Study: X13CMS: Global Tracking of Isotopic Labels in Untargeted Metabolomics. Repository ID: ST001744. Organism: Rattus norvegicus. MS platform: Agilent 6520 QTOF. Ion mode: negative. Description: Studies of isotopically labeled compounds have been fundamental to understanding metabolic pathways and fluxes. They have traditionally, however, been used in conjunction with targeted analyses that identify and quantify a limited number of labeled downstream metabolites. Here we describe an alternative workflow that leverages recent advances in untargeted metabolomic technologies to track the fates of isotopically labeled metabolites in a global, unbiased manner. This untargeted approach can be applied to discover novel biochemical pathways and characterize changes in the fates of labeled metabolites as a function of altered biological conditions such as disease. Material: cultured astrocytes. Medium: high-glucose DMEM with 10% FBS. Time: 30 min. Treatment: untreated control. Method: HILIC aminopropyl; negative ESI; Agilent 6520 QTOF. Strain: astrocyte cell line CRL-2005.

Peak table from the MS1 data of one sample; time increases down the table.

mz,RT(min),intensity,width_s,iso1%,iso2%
937.993,17.35,1.0e4,170,-,-
694.035,17.35,6.1e3,7,-,-
1370.958,17.35,3.0e3,12,-,-
1025.983,17.35,2.8e3,13,-,-
1301.938,17.35,2.5e3,26,-,-
1318.957,17.35,2.4e3,8,-,-
1371.939,17.35,2.3e3,16,-,-
827.499,17.35,2.3e3,7,-,-
1298.933,17.35,2.3e3,8,-,-
855.489,17.37,4.8e3,165,-,-
774.486,17.37,3.0e3,24,-,-
1376.948,17.37,2.7e3,18,-,-
1171.480,17.37,2.6e3,47,-,-
1475.921,17.37,2.5e3,50,-,-
1257.946,17.37,2.4e3,11,-,-
1422.930,17.37,2.4e3,13,-,-
1504.923,17.37,2.2e3,14,-,-
1083.996,17.38,3.7e3,14,-,-
1271.936,17.38,3.3e3,72,-,-
920.994,17.38,2.8e3,15,-,-
1259.924,17.38,2.7e3,12,-,-
1230.417,17.38,2.5e3,8,-,-
1212.476,17.38,2.4e3,8,-,-
813.987,17.40,7.6e3,162,81,-
673.983,17.40,4.2e3,87,-,-
1311.936,17.40,3.5e3,89,-,-
1433.931,17.40,2.6e3,21,-,-
1366.945,17.40,2.4e3,18,-,-
1447.927,17.40,2.4e3,16,-,-
1036.452,17.40,2.3e3,14,-,-
1048.973,17.42,5.6e3,167,-,-
924.970,17.42,5.6e3,129,-,-
1353.936,17.42,3.2e3,54,-,-
979.978,17.42,3.1e3,29,-,-
1283.937,17.42,3.1e3,30,-,-
591.021,17.42,2.9e3,61,-,-
1216.940,17.42,2.8e3,13,-,-
1130.472,17.42,2.8e3,59,-,-
1294.474,17.42,2.4e3,17,-,-
1231.944,17.42,2.4e3,9,-,-
1428.951,17.42,2.3e3,8,-,-
1007.970,17.43,5.6e3,138,-,-
1159.953,17.43,5.1e3,103,-,-
1323.956,17.43,4.5e3,130,-,-
1079.956,17.43,2.8e3,30,-,-
744.992,17.43,2.6e3,12,-,-
1358.947,17.43,2.6e3,11,-,-
916.959,17.43,2.3e3,7,-,-
883.969,17.45,6.5e3,80,-,-
1242.958,17.45,4.5e3,118,-,-
1172.472,17.45,2.8e3,33,-,-
815.977,17.45,2.6e3,18,-,-
1134.935,17.45,2.5e3,15,-,-
1534.919,17.45,2.3e3,8,-,-
925.967,17.46,6.5e3,107,-,-
803.964,17.46,3.3e3,65,-,-
1072.993,17.46,3.0e3,16,-,-
1393.924,17.46,2.9e3,56,-,-
1452.927,17.46,2.7e3,23,-,-
1105.946,17.46,2.5e3,16,-,-
745.004,17.46,2.5e3,11,-,-
1207.972,17.46,2.5e3,7,-,-
1424.925,17.46,2.3e3,15,-,-
1358.931,17.46,2.3e3,9,-,-
801.966,17.48,5.3e3,85,-,-
1117.943,17.48,3.2e3,52,72,-
1025.959,17.48,3.1e3,8,-,-
1464.925,17.48,2.7e3,22,85,-
1260.920,17.48,2.6e3,32,-,-
778.939,17.48,2.6e3,10,-,-
1160.954,17.49,4.5e3,125,-,-
1312.944,17.49,3.5e3,59,-,-
858.008,17.49,3.1e3,11,-,-
1228.936,17.49,2.7e3,24,-,-
1310.928,17.49,2.5e3,24,-,-
966.970,17.51,5.8e3,134,-,-
1241.955,17.51,5.3e3,114,-,-
1282.955,17.51,3.7e3,129,-,-
773.484,17.51,3.5e3,114,-,-
1382.900,17.51,3.3e3,38,-,-
1048.475,17.51,3.0e3,79,-,-
1434.933,17.51,2.7e3,54,-,-
1242.434,17.51,2.5e3,7,-,-
702.977,17.51,2.4e3,11,-,-
1199.978,17.52,3.6e3,154,-,-
1107.931,17.52,3.2e3,48,-,-
1293.945,17.52,2.7e3,10,-,-
1476.918,17.52,2.6e3,26,-,-
1006.973,17.54,5.0e3,157,-,-
953.947,17.54,4.1e3,88,-,-
1269.934,17.54,3.0e3,47,-,-
1394.930,17.54,2.9e3,23,-,-
873.943,17.56,3.8e3,62,-,-
1035.950,17.56,3.8e3,85,-,-
1188.926,17.56,3.5e3,65,-,-
884.469,17.56,3.2e3,78,-,-
1119.456,17.56,2.7e3,49,-,-
1334.943,17.56,2.7e3,13,-,-
1044.968,17.56,2.5e3,19,-,-
1230.419,17.56,2.4e3,9,-,-
1313.919,17.56,2.3e3,9,-,-
1105.942,17.56,2.3e3,6,-,-
1158.957,17.57,5.3e3,134,-,-
1240.965,17.57,4.3e3,164,-,-
967.962,17.57,3.9e3,32,-,-
1078.458,17.57,3.3e3,89,-,-
1299.911,17.57,3.2e3,64,-,-
1352.933,17.57,3.1e3,74,-,-
982.931,17.57,2.7e3,35,-,-
1328.916,17.57,2.4e3,5,104,-
1195.941,17.57,2.2e3,11,-,-
1076.953,17.59,7.0e3,110,89,-
843.964,17.59,6.9e3,89,56,-
884.966,17.59,6.8e3,95,-,-
1024.927,17.59,4.4e3,64,-,-
1200.953,17.59,3.9e3,116,78,59
926.970,17.59,3.8e3,104,-,-
814.488,17.59,3.8e3,164,-,-
1023.934,17.59,2.8e3,43,-,-
762.960,17.59,2.8e3,33,-,-
1289.927,17.59,2.6e3,9,-,-
247.039,17.59,2.5e3,8,-,-
954.945,17.60,5.5e3,78,58,-
1036.948,17.60,5.5e3,86,-,-
1229.929,17.60,3.9e3,71,95,68
732.973,17.60,3.3e3,74,-,-
1224.955,17.60,2.8e3,21,-,-
1463.909,17.60,2.6e3,36,-,-
954.451,17.60,2.5e3,8,-,-
1305.940,17.60,2.4e3,9,-,-
994.950,17.62,9.4e3,99,71,-
1106.928,17.62,3.7e3,65,-,-
1148.948,17.62,3.5e3,32,-,-
966.471,17.62,3.3e3,80,-,-
1105.926,17.62,2.9e3,28,-,-
879.501,17.62,2.8e3,7,-,-
1178.919,17.62,2.6e3,16,-,-
1492.898,17.62,2.2e3,8,-,-
913.953,17.64,7.5e3,82,-,-
802.963,17.64,6.1e3,82,-,-
842.965,17.64,6.1e3,99,52,-
1300.914,17.64,4.2e3,49,-,-
821.985,17.64,3.2e3,27,-,-
925.470,17.64,3.1e3,79,-,-
939.994,17.64,3.0e3,26,-,-
1211.945,17.64,3.0e3,13,111,-
1328.893,17.64,2.6e3,23,-,-
995.455,17.64,2.5e3,38,-,-
112.985,17.64,2.5e3,7,-,-
1371.901,17.64,2.3e3,27,-,-
1376.928,17.64,2.3e3,8,-,-
1353.439,17.64,2.3e3,4,-,-
1153.970,17.64,2.2e3,7,-,-
1078.949,17.65,6.5e3,105,-,-
1270.935,17.65,3.7e3,75,-,-
1160.457,17.65,3.0e3,46,-,-
985.971,17.65,2.8e3,36,-,-
1187.944,17.65,2.8e3,35,-,-
1341.906,17.65,2.7e3,55,-,-
1422.905,17.65,2.6e3,24,-,-
1276.921,17.65,2.6e3,8,-,-
1354.917,17.65,2.5e3,14,-,-
1031.499,17.65,2.4e3,12,-,-
1358.904,17.65,2.4e3,8,-,-
1369.899,17.65,2.3e3,11,-,-
1118.948,17.67,4.5e3,92,-,-
942.927,17.67,4.3e3,74,-,-
1124.985,17.67,3.9e3,11,-,-
802.468,17.67,2.8e3,39,-,-
1404.927,17.67,2.5e3,8,-,-
1077.457,17.67,2.5e3,30,-,-
1234.894,17.67,2.2e3,12,-,-
1464.903,17.68,3.4e3,27,-,-
1247.895,17.68,2.9e3,26,-,-
1298.909,17.68,2.8e3,35,-,-
1346.924,17.68,2.7e3,15,-,-
1230.432,17.68,2.5e3,13,-,-
1271.433,17.68,2.5e3,39,-,-
892.905,17.68,2.5e3,5,-,-
702.971,17.68,2.2e3,8,-,-
1453.899,17.68,2.2e3,12,-,-
760.962,17.70,4.8e3,82,52,-
1094.907,17.70,3.1e3,60,-,-
1272.925,17.70,3.0e3,46,-,-
669.973,17.70,3.0e3,23,-,-
1342.904,17.70,2.6e3,22,-,-
1001.976,17.70,2.5e3,5,-,-
1383.907,17.70,2.4e3,11,-,-
1135.911,17.71,3.4e3,67,-,-
1217.911,17.71,3.4e3,52,-,-
962.982,17.71,2.9e3,33,-,-
1112.942,17.71,2.8e3,8,-,-
1381.911,17.71,2.8e3,42,-,-
1287.904,17.71,2.7e3,17,-,-
1064.928,17.71,2.5e3,48,-,-
1107.436,17.71,2.5e3,35,-,-
1293.925,17.71,2.3e3,8,-,-
694.003,17.73,5.2e3,61,-,-
1066.963,17.73,4.4e3,28,59,-
1025.931,17.73,3.7e3,41,-,-
837.982,17.73,3.3e3,11,-,-
1289.906,17.73,2.8e3,13,-,-
1340.912,17.73,2.8e3,60,-,-
1177.908,17.73,2.8e3,52,-,-
1083.949,17.73,2.4e3,8,-,-
749.950,17.74,7.3e3,40,-,-
611.989,17.74,4.8e3,21,-,-
1136.907,17.74,4.6e3,68,57,-
948.975,17.74,4.0e3,8,78,-
955.946,17.74,3.7e3,83,-,-
1259.901,17.74,3.2e3,35,75,-
612.055,17.74,3.0e3,15,-,-
1048.475,17.74,2.9e3,14,-,-
707.941,17.74,2.8e3,23,-,-
914.946,17.76,9.6e3,91,-,-
996.947,17.76,7.6e3,93,-,-
585.946,17.76,3.5e3,27,-,-
1370.917,17.76,2.9e3,28,-,-
743.988,17.76,2.8e3,16,-,-
1248.889,17.76,2.7e3,25,-,-
1358.888,17.76,2.7e3,13,-,-
1394.912,17.76,2.7e3,18,-,-
867.491,17.76,2.6e3,12,-,-
1410.893,17.76,2.4e3,37,108,-
1207.935,17.76,2.4e3,21,-,-
1189.438,17.76,2.4e3,17,-,-
1429.903,17.76,2.2e3,9,-,-
983.926,17.77,4.4e3,73,-,-
871.946,17.77,4.3e3,88,60,-
1065.925,17.77,3.8e3,58,71,-
1147.929,17.77,3.5e3,61,-,-
803.473,17.77,3.1e3,75,-,-
913.454,17.77,2.9e3,32,-,-
1187.919,17.77,2.9e3,19,-,-
954.455,17.77,2.6e3,16,-,-
1213.929,17.77,2.2e3,10,-,-
1218.904,17.79,4.4e3,48,69,-
789.945,17.79,4.2e3,76,-,-
720.959,17.79,3.7e3,75,-,-
1134.908,17.79,3.2e3,54,-,-
903.974,17.79,2.9e3,15,-,-
1276.894,17.79,2.9e3,8,-,-
1294.927,17.79,2.6e3,8,-,-
1329.891,17.79,2.6e3,21,-,-
1044.956,17.79,2.5e3,11,-,-
1184.951,17.79,2.4e3,10,-,-
1318.898,17.79,2.2e3,6,-,-
1354.904,17.79,2.1e3,8,-,-
996.455,17.81,3.5e3,76,-,-
1206.930,17.81,3.4e3,17,-,-
1264.947,17.81,3.2e3,6,-,-
1258.903,17.81,3.0e3,44,-,-
1043.992,17.81,3.0e3,11,-,-
1230.443,17.81,2.3e3,14,-,-
761.959,17.82,4.9e3,81,-,-
719.962,17.82,3.3e3,55,-,-
891.920,17.82,3.2e3,9,-,-
1189.934,17.82,3.2e3,61,-,-
1037.455,17.82,3.1e3,71,113,-
1216.908,17.82,2.9e3,53,-,-
949.966,17.82,2.9e3,8,-,-
1207.905,17.82,2.6e3,25,-,-
1406.903,17.82,2.3e3,10,-,-
872.944,17.84,5.6e3,77,-,-
832.448,17.84,3.6e3,51,-,-
859.928,17.84,3.3e3,55,-,-
725.909,17.84,3.2e3,14,-,-
1030.926,17.84,3.0e3,8,-,-
1194.901,17.84,2.9e3,8,-,-
1060.475,17.84,2.3e3,6,-,-
1125.954,17.84,2.2e3,8,-,-
1234.877,17.84,2.1e3,11,-,-
1423.904,17.84,2.1e3,5,-,-
914.454,17.85,3.7e3,77,-,-
776.002,17.85,3.6e3,22,-,-
857.993,17.85,3.2e3,38,-,-
997.953,17.85,3.1e3,70,-,-
1176.906,17.85,2.9e3,39,-,-
1287.884,17.85,2.7e3,20,-,-
849.921,17.85,2.4e3,8,-,-
1096.908,17.85,2.2e3,16,-,-
971.916,17.87,4.4e3,38,-,-
1052.912,17.87,4.1e3,80,-,-
752.942,17.87,3.0e3,10,-,-
1088.938,17.87,2.7e3,7,-,-
750.445,17.87,2.6e3,30,-,-
939.981,17.87,2.2e3,12,-,-
774.026,17.89,1.0e4,47,-,-
849.903,17.89,3.5e3,60,-,-
873.451,17.89,3.2e3,56,-,-
900.927,17.89,2.9e3,42,-,-
762.464,17.89,2.7e3,30,-,-
1079.939,17.89,2.5e3,20,-,-
1043.966,17.89,2.5e3,15,-,-
247.039,17.89,2.3e3,7,-,-
1205.898,17.89,2.3e3,13,-,-
1182.954,17.90,3.7e3,17,-,-
791.938,17.90,3.4e3,68,-,-
941.931,17.90,3.0e3,48,-,-
785.959,17.90,2.9e3,5,-,-
1025.435,17.90,2.8e3,38,-,-
727.928,17.90,2.5e3,8,-,-
1283.911,17.90,2.5e3,10,-,-
1031.926,17.90,2.3e3,8,-,-
890.416,17.90,2.2e3,10,-,-
1400.874,17.90,2.2e3,14,-,-
860.928,17.92,4.9e3,58,57,-
833.963,17.92,3.8e3,50,-,-
1012.906,17.92,3.3e3,57,-,-
1370.884,17.92,2.8e3,12,-,-
1253.915,17.92,2.5e3,8,-,-
1044.945,17.92,2.4e3,17,-,-
918.895,17.92,2.2e3,13,-,-
972.906,17.93,6.3e3,74,-,-
901.924,17.93,4.9e3,69,58,-
1095.908,17.93,3.0e3,41,-,-
984.435,17.93,2.8e3,41,-,-
943.432,17.93,2.8e3,39,-,-
762.950,17.93,2.5e3,8,-,-
1236.878,17.93,2.4e3,16,-,-
915.445,17.93,2.3e3,20,-,-
1429.876,17.93,2.2e3,8,-,-
1053.916,17.95,3.8e3,64,-,-
834.948,17.95,3.0e3,48,-,-
1000.890,17.95,2.7e3,30,-,-
867.949,17.95,2.5e3,8,-,-
989.965,17.95,2.3e3,7,-,-
1130.932,17.95,2.2e3,8,-,-
1166.891,17.95,2.2e3,10,-,-
1152.870,17.95,2.2e3,9,105,-
1054.907,17.96,5.6e3,66,-,-
1013.905,17.96,3.3e3,44,-,-
1101.967,17.96,3.3e3,14,-,-
955.449,17.96,2.8e3,17,-,-
777.924,17.96,2.7e3,46,-,-
1440.874,17.96,2.6e3,23,-,-
973.420,17.96,2.4e3,24,-,-
1184.939,17.96,2.3e3,10,-,-
749.946,17.98,7.7e3,13,-,-
790.941,17.98,5.2e3,72,56,-
61.020,17.98,2.9e3,110,-,-
1277.882,17.98,2.6e3,21,-,-
1305.869,17.98,2.5e3,11,-,-
1059.942,17.98,2.4e3,8,-,-
1164.880,17.98,2.4e3,19,-,-
1359.881,17.98,2.3e3,32,-,-
750.017,17.99,5.8e3,13,-,-
778.926,17.99,4.4e3,67,49,-
775.990,17.99,3.7e3,19,-,-
818.923,17.99,3.1e3,46,-,-
903.963,17.99,2.8e3,6,-,-
1312.900,17.99,2.7e3,11,-,-
1264.910,17.99,2.6e3,5,98,-
1235.863,17.99,2.5e3,23,-,-
837.943,17.99,2.3e3,11,-,-
779.426,17.99,2.2e3,8,-,-
831.954,18.01,7.9e3,82,-,-
1194.866,18.01,3.3e3,38,-,-
1006.938,18.01,3.0e3,7,-,-
1102.952,18.01,2.7e3,6,-,-
820.435,18.01,2.7e3,24,-,-
1193.871,18.01,2.5e3,20,-,-
1328.872,18.01,2.2e3,8,-,-
1252.874,18.01,2.2e3,8,-,-
1237.882,18.01,2.1e3,9,-,-
970.908,18.03,5.0e3,80,-,-
585.947,18.03,4.4e3,12,-,-
1165.885,18.03,2.7e3,26,-,-
916.945,18.03,2.4e3,41,-,-
1041.885,18.03,2.4e3,38,-,-
1301.884,18.03,2.2e3,12,-,-
1002.900,18.03,2.2e3,4,-,-
944.435,18.03,2.2e3,11,-,-
1282.896,18.03,2.2e3,8,-,-
611.996,18.04,4.7e3,12,-,-
702.876,18.04,4.1e3,8,-,-
670.945,18.04,3.8e3,69,-,-
737.917,18.04,3.7e3,57,-,-
861.928,18.04,3.6e3,46,-,-
1112.865,18.04,3.4e3,48,-,-
930.906,18.04,3.2e3,55,-,-
1055.915,18.04,2.9e3,53,-,-
253.033,18.04,2.5e3,12,-,-
1137.414,18.04,2.3e3,6,-,-
819.920,18.06,4.4e3,67,-,-
751.971,18.06,4.0e3,62,-,-
587.986,18.06,3.5e3,16,-,-
752.948,18.06,3.3e3,80,-,-
1083.902,18.06,2.7e3,18,-,-
877.891,18.06,2.5e3,9,-,-
1032.873,18.06,2.3e3,9,-,-
807.920,18.07,4.9e3,72,-,-
708.938,18.07,3.2e3,61,-,-
1159.933,18.07,3.0e3,12,-,-
1300.889,18.07,2.8e3,6,-,-
1219.889,18.07,2.5e3,4,-,-
1275.866,18.07,2.4e3,28,126,-
973.922,18.09,3.0e3,41,-,-
864.873,18.09,2.9e3,18,-,-
696.926,18.09,2.9e3,32,-,-
